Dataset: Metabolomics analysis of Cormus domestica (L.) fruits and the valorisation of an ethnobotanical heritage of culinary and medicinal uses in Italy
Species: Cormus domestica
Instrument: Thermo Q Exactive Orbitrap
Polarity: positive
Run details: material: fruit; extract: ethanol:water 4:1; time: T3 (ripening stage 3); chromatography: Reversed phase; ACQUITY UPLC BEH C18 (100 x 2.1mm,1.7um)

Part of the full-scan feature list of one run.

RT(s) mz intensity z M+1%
585 255.2316 1.2e6 - -
586 290.2324 5.2e6 1 11
586 231.1588 2.5e6 - -
586 104.1068 1.8e6 - -
586 139.1115 1.3e6 - -
586 334.3101 1.3e6 1 25
586 302.2324 1.2e6 - -
586 121.1010 9.8e5 - -
586 228.2320 9.7e5 - -
586 339.2891 3.3e6 - -
586 466.2925 1.5e6 1 30
586 361.2709 4.9e6 1 23
586 179.1428 4.5e6 1 12
586 283.1489 3.9e6 1 13
586 309.2422 3.6e6 1 18
586 305.1308 3.2e6 1 15
586 412.2428 1.6e6 2 44
586 389.1659 1.1e6 - -
586 342.2222 9.4e5 - -
586 269.2085 9.0e6 1 15
586 339.1903 6.1e6 1 20
586 434.2559 2.8e6 2 44
586 365.1995 2.5e6 1 20
586 611.4279 2.1e6 1 34
586 431.7783 1.7e6 2 40
586 354.3000 1.6e6 - -
586 247.2265 1.4e6 - -
586 333.1825 1.1e6 - -
586 379.1789 9.9e5 - -
586 107.0701 9.3e5 - -
587 475.8044 2.3e6 2 64
587 453.7913 2.1e6 2 48
587 495.3433 1.0e6 - -
587 478.2821 3.7e6 2 60
587 456.2690 3.2e6 2 59
587 497.8174 2.6e6 2 52
587 224.0559 9.3e5 - -
587 500.2951 4.0e6 2 47
587 522.3082 4.0e6 2 53
587 544.3212 3.0e6 2 52
587 519.8306 2.4e6 2 57
587 541.8438 2.0e6 2 54
588 566.3345 2.3e6 2 71
588 563.8568 1.5e6 2 68
588 588.3473 1.4e6 2 77
588 585.8698 1.1e6 2 74
588 479.2988 9.3e5 - -
588 304.2481 4.3e6 1 15
588 287.2215 2.5e6 1 18
588 199.1690 8.2e6 1 13
588 162.9914 1.1e6 - -
588 332.2792 1.1e6 - -
589 111.1167 4.5e6 1 9
589 300.2895 1.4e6 - -
589 209.1897 1.2e6 - -
589 322.2713 9.6e5 - -
589 316.2479 9.4e5 - -
589 264.1721 9.4e5 - -
589 493.3283 4.8e6 1 33
589 313.2346 3.2e6 1 19
589 471.3463 1.5e6 1 29
589 310.1687 1.5e6 - -
589 307.2606 9.3e5 - -
590 311.1260 2.6e6 1 14
590 273.2058 5.3e6 - -
590 341.2060 5.0e6 1 20
590 335.2188 3.2e6 1 23
590 315.1563 2.2e6 1 23
590 393.2606 2.1e6 1 24
590 367.2154 1.6e6 1 25
590 381.1944 1.3e6 1 33
590 143.0701 1.0e6 - -
590 357.2608 2.5e6 1 19
591 341.1450 1.2e6 - -
591 263.1978 1.1e6 - -
591 162.9914 1.3e6 - -
591 320.2556 3.7e6 1 18
591 525.3545 2.6e6 1 35
591 331.1875 1.3e6 - -
591 298.2737 1.1e6 - -
592 269.2084 2.1e6 1 15
592 401.2869 1.8e6 1 24
592 113.0959 1.1e6 - -
592 297.2036 1.1e6 - -
592 375.2139 1.6e6 1 23
592 312.2530 3.5e6 1 20
592 395.2764 2.2e6 1 28
592 183.1014 1.9e6 - -
592 551.3184 5.4e6 1 36
592 445.3132 1.1e6 - -
593 419.2402 4.3e6 1 23
593 719.4337 1.4e6 1 44
593 226.1587 1.1e6 - -
593 246.1116 1.1e6 - -
593 827.4391 7.7e6 1 44
593 595.3445 6.7e6 1 30
593 329.1592 5.8e6 1 16
593 441.1880 5.2e6 1 26
593 462.3055 5.1e6 1 24
593 448.2898 3.6e6 1 26
